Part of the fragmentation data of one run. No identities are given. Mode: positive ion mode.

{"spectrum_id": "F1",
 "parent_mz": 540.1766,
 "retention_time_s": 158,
 "peaks": [[215.087,100],[200.090,58],[86.076,21],[228.078,18],[155.080,15],[183.105,14],[216.090,12],[211.093,11],[316.111,10],[183.068,8],[201.076,8],[308.120,7],[409.141,7],[201.090,7],[418.138,6],[141.068,6],[230.055,5],[294.112,5],[126.024,5],[537.172,5],[195.067,4],[325.107,4],[312.117,4],[391.137,4],[126.058,3],[538.167,3],[98.037,3],[427.146,3]]}

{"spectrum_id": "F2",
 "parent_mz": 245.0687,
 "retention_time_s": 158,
 "peaks": [[245.069,100],[120.051,61],[154.035,41],[172.069,9],[217.081,8],[98.034,7],[153.028,5],[121.054,4],[86.075,3],[169.118,2],[201.092,2],[120.027,2],[227.048,2],[131.021,2],[170.053,2],[218.085,2],[84.023,1],[105.043,1],[84.062,1],[132.067,1],[137.037,1],[163.082,1],[135.019,1],[198.137,1],[91.025,1],[92.034,1],[103.027,1],[127.052,1]]}

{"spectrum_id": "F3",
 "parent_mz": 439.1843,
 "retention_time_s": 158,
 "peaks": [[211.093,100],[439.184,84],[324.150,56],[183.105,55],[86.075,41],[326.129,40],[229.099,34],[116.042,24],[212.095,11],[325.152,9],[327.133,6],[213.107,5],[184.109,5],[98.036,5],[230.103,4],[87.078,3],[296.165,3],[342.156,3],[126.025,3],[117.045,2],[155.045,2],[120.052,2],[421.177,1],[255.107,1],[328.138,1],[127.056,1],[209.077,1],[155.117,1]]}

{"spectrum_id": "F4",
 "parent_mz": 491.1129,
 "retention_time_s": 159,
 "peaks": [[229.099,100],[376.077,91],[491.112,79],[120.051,70],[263.075,53],[360.104,32],[229.045,31],[116.041,27],[104.027,25],[136.042,25],[245.068,22],[217.082,20],[377.080,18],[201.058,16],[235.086,12],[181.053,8],[230.104,8],[86.076,8],[361.106,6],[378.074,6],[230.050,6],[218.083,6],[358.072,5],[121.053,5],[394.085,5],[244.067,5],[173.069,4],[264.075,4]]}

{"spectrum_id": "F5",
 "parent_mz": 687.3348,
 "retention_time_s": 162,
 "peaks": [[229.155,100],[440.251,27],[217.083,23],[212.104,16],[167.082,14],[230.159,12],[120.080,11],[189.089,10],[288.118,9],[534.221,9],[185.094,9],[309.146,8],[441.254,7],[171.077,7],[207.114,7],[157.098,7],[535.263,6],[183.150,6],[249.099,5],[235.108,5],[343.199,5],[86.097,5],[619.273,5],[223.156,4],[647.303,4],[535.768,4],[195.078,4],[110.070,3]]}

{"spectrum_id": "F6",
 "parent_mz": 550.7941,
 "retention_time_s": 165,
 "peaks": [[230.114,100],[136.076,32],[365.220,22],[155.082,18],[235.145,17],[217.135,15],[337.224,12],[213.087,12],[245.128,11],[183.151,11],[263.141,11],[231.116,11],[120.081,6],[127.086,5],[116.070,5],[252.134,5],[133.061,5],[240.173,4],[86.096,4],[366.222,4],[399.201,3],[360.193,3],[338.229,3],[137.079,3],[326.207,3],[218.136,2],[507.263,2],[211.144,2]]}

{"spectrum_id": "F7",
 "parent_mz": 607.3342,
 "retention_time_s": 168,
 "peaks": [[230.114,100],[136.075,18],[185.165,16],[155.083,15],[231.116,11],[213.160,11],[287.152,11],[213.089,11],[365.219,10],[217.132,10],[183.150,10],[594.323,9],[259.156,9],[120.081,8],[245.128,8],[337.224,7],[86.095,7],[399.202,6],[133.060,6],[229.155,5],[116.071,5],[231.161,5],[211.147,4],[376.223,4],[127.087,4],[263.139,4],[233.130,4],[436.240,4]]}

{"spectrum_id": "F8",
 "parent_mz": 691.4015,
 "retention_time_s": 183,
 "peaks": [[688.402,100],[222.122,73],[326.209,59],[250.121,48],[573.343,45],[689.408,45],[183.151,42],[211.144,39],[245.115,36],[344.177,34],[583.331,34],[308.198,33],[217.132,29],[227.106,27],[120.082,26],[345.200,25],[424.741,25],[199.109,23],[230.099,21],[427.257,21],[110.069,19],[126.050,18],[635.395,18],[638.355,17],[191.082,17],[225.073,17],[431.159,17],[251.154,16]]}

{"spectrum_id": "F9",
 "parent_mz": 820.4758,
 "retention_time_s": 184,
 "peaks": [[473.274,100],[183.148,86],[820.475,83],[244.130,62],[245.117,59],[195.118,53],[764.459,50],[211.141,47],[213.087,44],[229.159,40],[382.166,37],[376.219,35],[763.950,35],[184.071,34],[344.188,31],[155.080,28],[571.711,28],[169.130,26],[365.221,25],[456.270,25],[197.127,24],[409.256,24],[416.183,24],[430.231,24],[296.170,23],[195.086,22],[515.249,22],[627.389,22]]}

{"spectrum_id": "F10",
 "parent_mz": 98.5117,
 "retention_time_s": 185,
 "peaks": [[96.009,100],[87.004,90],[88.025,13],[96.083,8]]}

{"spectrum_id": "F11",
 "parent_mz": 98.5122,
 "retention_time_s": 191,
 "peaks": [[87.005,100],[96.010,52],[87.114,13],[86.005,13],[89.014,13],[97.008,9]]}

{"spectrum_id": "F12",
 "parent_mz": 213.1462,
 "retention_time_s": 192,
 "peaks": [[213.149,100],[148.020,15],[195.104,14],[166.966,12],[123.990,10],[170.099,10],[177.131,10],[198.144,10],[84.962,9],[204.117,9],[190.968,7]]}

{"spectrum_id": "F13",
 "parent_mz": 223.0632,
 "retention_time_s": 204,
 "peaks": [[209.017,100],[207.047,79],[223.064,79],[188.964,56],[141.955,54],[148.089,54],[149.046,54],[172.955,50],[109.072,46],[152.951,42],[207.028,42],[214.968,42],[181.006,40],[189.061,40],[200.974,40],[121.012,33],[163.105,33],[207.874,33],[198.068,31],[180.946,29],[198.964,27],[190.981,23]]}

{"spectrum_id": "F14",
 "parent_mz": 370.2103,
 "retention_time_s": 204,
 "peaks": [[273.136,100],[229.154,50],[206.058,48],[178.067,32],[301.132,24],[183.151,17],[302.139,16],[250.024,12],[274.143,11],[212.147,9],[328.082,9],[86.095,9],[132.105,9],[259.145,9],[307.113,8],[124.084,8],[197.079,7],[179.061,7],[185.037,7],[257.077,7],[329.653,7],[337.133,7],[86.079,7],[143.069,7],[188.037,7],[256.118,6],[212.916,6],[329.196,6]]}

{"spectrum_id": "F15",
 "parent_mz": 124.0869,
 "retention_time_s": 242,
 "peaks": [[124.085,100],[111.012,7],[80.058,6],[106.069,5],[107.077,4],[84.050,4]]}

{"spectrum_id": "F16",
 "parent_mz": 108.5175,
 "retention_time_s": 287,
 "peaks": [[87.004,100],[96.009,23],[86.010,12],[106.036,8],[95.012,7],[105.012,5],[95.064,5]]}

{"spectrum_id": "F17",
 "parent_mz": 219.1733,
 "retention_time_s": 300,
 "peaks": [[219.174,100],[203.144,14],[128.061,13],[197.996,13],[118.062,12],[197.003,11],[195.974,11],[200.125,11],[173.942,10],[179.093,10],[98.973,9],[105.068,9],[119.965,9],[120.081,9],[200.170,8],[153.928,6]]}

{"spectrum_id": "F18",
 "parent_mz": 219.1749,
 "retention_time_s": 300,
 "peaks": [[219.176,100],[189.125,13],[119.087,7],[163.077,7],[137.924,7],[146.008,7],[148.993,7],[188.116,6],[203.994,6],[129.077,6],[189.997,6],[178.101,6],[146.107,5],[175.055,5],[163.113,4],[177.963,4],[212.994,4],[112.910,4],[172.077,4],[200.108,4],[204.139,4]]}

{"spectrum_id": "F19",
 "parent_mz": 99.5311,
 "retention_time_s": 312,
 "peaks": [[97.027,100],[97.007,53],[87.003,32],[96.008,26],[84.948,15]]}

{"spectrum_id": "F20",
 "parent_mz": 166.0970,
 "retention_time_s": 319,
 "peaks": [[124.088,100],[166.099,55],[84.044,19],[131.041,17],[137.103,14],[84.873,13],[84.960,13],[120.076,13],[133.986,13],[84.944,12],[102.946,11],[107.042,11],[139.001,11],[139.122,11],[144.001,11]]}

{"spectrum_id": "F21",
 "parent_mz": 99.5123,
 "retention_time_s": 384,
 "peaks": [[97.009,100],[88.004,18],[98.008,17],[97.061,11],[74.947,9],[89.001,8],[82.056,6],[92.950,5],[75.926,3]]}

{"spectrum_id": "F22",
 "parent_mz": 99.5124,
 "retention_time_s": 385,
 "peaks": [[97.009,100],[88.006,16],[87.009,12],[98.009,12]]}

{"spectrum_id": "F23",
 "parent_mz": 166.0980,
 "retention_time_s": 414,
 "peaks": [[166.101,100],[124.084,36],[125.075,16],[136.046,13],[108.047,12],[148.082,10],[107.063,8],[115.962,8],[96.056,8],[126.058,7]]}

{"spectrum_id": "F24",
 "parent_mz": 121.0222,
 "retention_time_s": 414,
 "peaks": [[105.070,100],[114.977,19],[106.019,14],[96.998,13],[88.002,10],[107.013,9],[116.953,6]]}

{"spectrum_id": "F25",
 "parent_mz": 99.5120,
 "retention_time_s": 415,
 "peaks": [[97.010,100],[88.004,64],[98.007,37],[93.003,11]]}

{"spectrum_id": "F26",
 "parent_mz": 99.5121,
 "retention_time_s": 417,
 "peaks": [[97.008,100],[88.005,38],[98.008,27],[88.024,16],[87.007,11],[92.951,8],[87.989,8],[76.924,5]]}

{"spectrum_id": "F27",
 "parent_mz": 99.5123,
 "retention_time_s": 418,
 "peaks": [[97.011,100],[98.005,25],[88.003,25],[92.950,13],[88.050,11],[95.953,10],[89.002,9],[96.011,8]]}

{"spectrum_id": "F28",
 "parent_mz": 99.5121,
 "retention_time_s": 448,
 "peaks": [[97.010,100],[98.009,24],[87.975,9],[88.005,7]]}

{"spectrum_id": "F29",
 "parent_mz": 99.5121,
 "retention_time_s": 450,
 "peaks": [[97.011,100],[98.009,30],[97.107,18],[88.994,18],[83.998,17],[88.004,15],[92.950,9]]}

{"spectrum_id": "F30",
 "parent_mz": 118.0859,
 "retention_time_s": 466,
 "peaks": [[118.084,100],[76.934,16],[93.953,13],[88.003,9],[114.970,8],[94.944,7],[105.940,7],[87.935,6]]}

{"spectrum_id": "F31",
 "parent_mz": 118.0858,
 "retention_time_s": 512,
 "peaks": [[118.084,100],[112.951,8],[94.941,6],[104.932,6],[76.933,5]]}

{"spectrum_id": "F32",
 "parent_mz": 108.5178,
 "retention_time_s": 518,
 "peaks": [[108.079,100],[108.513,12]]}

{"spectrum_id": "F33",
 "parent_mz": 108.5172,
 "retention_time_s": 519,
 "peaks": [[106.013,100],[106.519,92],[98.009,76]]}

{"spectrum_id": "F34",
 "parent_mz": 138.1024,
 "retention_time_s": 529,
 "peaks": [[138.104,100],[79.054,12],[94.066,11],[96.045,9],[93.045,8],[111.060,8],[121.083,7],[122.079,7],[120.043,6],[123.078,5]]}

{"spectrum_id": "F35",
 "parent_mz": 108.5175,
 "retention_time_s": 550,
 "peaks": [[88.005,100],[106.058,32]]}

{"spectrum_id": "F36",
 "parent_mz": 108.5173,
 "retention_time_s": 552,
 "peaks": [[108.083,100],[107.963,15]]}

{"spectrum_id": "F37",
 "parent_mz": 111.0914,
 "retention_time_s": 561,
 "peaks": [[111.090,100],[97.009,16],[106.018,10],[87.005,6],[84.066,4],[88.001,4]]}

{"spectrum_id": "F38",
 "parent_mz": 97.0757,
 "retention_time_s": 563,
 "peaks": [[97.075,100]]}

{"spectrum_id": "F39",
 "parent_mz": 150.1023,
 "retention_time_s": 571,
 "peaks": [[150.100,100],[133.079,23],[134.072,20],[108.065,12],[80.948,12],[127.048,10],[122.053,9],[82.945,8],[109.065,8],[109.075,7],[132.990,7]]}

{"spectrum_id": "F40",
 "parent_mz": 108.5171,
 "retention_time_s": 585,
 "peaks": [[108.081,100],[108.057,24]]}

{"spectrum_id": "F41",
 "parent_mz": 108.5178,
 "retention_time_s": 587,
 "peaks": [[108.081,100],[108.059,54]]}

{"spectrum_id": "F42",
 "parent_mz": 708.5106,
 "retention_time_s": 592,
 "peaks": [[663.452,100],[495.269,56],[664.460,48],[706.148,40],[706.481,37],[439.205,34],[607.395,33],[327.077,26],[706.816,24],[496.269,23],[383.142,18],[708.506,15],[608.398,13],[440.202,12],[663.378,11],[551.325,11],[328.083,10],[665.471,10],[251.047,10],[552.320,7],[384.140,6],[666.467,6],[705.810,5],[307.120,3],[665.428,3],[81.036,3],[607.313,3],[497.275,3]]}

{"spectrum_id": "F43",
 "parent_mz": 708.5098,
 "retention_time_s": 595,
 "peaks": [[663.456,100],[706.482,53],[495.265,48],[664.450,45],[706.142,43],[439.204,40],[706.817,25],[607.395,20],[327.081,20],[496.269,18],[551.335,17],[251.046,12],[383.142,11],[608.397,9],[665.455,8],[552.329,7],[705.803,7],[440.206,7],[384.156,6],[147.116,5],[383.112,5],[551.276,5],[81.029,4],[441.207,4],[497.267,4],[118.971,3],[226.951,3],[705.346,3]]}

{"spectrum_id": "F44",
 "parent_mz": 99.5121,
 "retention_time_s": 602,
 "peaks": [[97.009,100],[88.005,31],[98.008,21],[89.003,12],[92.949,8],[96.008,8],[87.003,6],[78.999,4],[83.999,3],[79.997,3],[74.939,3],[97.077,2],[88.026,2],[94.000,2],[97.094,2]]}

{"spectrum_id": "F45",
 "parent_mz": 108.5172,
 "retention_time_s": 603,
 "peaks": [[96.009,100],[87.004,97],[106.014,27],[105.014,21],[97.010,15],[98.011,13],[95.012,8],[88.007,6],[99.948,6],[86.006,6],[77.997,3],[74.941,3],[99.015,3],[78.998,3],[88.026,3],[94.013,2],[101.994,2],[80.049,2],[107.014,2],[93.008,2],[95.951,2]]}

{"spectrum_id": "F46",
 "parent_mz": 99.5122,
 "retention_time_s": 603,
 "peaks": [[97.010,100],[88.004,42],[96.009,28],[98.007,21],[87.003,17],[89.003,9],[79.001,5],[79.996,4],[95.976,2],[83.996,2]]}

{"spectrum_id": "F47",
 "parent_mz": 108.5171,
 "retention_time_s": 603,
 "peaks": [[96.009,100],[87.004,84],[105.014,11],[77.999,8],[95.010,7],[86.006,6],[88.004,5],[97.009,4],[106.016,4],[97.027,3],[106.030,3],[99.011,3],[98.016,2],[104.017,2],[89.004,2],[92.007,1],[96.105,1]]}

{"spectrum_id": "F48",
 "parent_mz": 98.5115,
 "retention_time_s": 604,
 "peaks": [[96.009,100],[87.004,58],[97.009,22],[88.004,6],[86.007,5],[88.020,3],[95.011,3],[77.999,2],[90.947,1],[92.946,1],[96.035,1],[90.102,1],[89.965,1]]}

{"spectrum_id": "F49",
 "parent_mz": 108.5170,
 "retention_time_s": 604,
 "peaks": [[87.004,100],[96.009,71],[95.011,8],[86.006,7],[77.999,7],[98.013,7],[105.013,6],[97.010,5],[88.005,3],[97.954,3],[99.943,2],[106.014,2],[96.040,2],[99.012,2],[97.029,1],[81.904,1],[94.032,1],[106.034,1],[90.941,1],[105.948,1]]}

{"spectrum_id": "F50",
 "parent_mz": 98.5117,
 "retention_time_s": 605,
 "peaks": [[96.009,100],[87.004,90],[97.009,17],[86.006,6],[90.948,5],[77.999,5],[88.022,4],[88.005,3],[95.010,2],[77.002,2],[88.999,2],[87.086,2],[74.941,2],[92.947,1],[96.061,1]]}

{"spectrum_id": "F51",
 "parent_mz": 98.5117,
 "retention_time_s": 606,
 "peaks": [[96.009,100],[87.004,82],[97.010,10],[90.948,6],[77.999,5],[95.011,3],[88.003,2]]}

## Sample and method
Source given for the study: Escherichia coli
Mass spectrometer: maXis 4G
Run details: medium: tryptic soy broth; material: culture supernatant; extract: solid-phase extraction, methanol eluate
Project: AMG Bloom Attack
MassIVE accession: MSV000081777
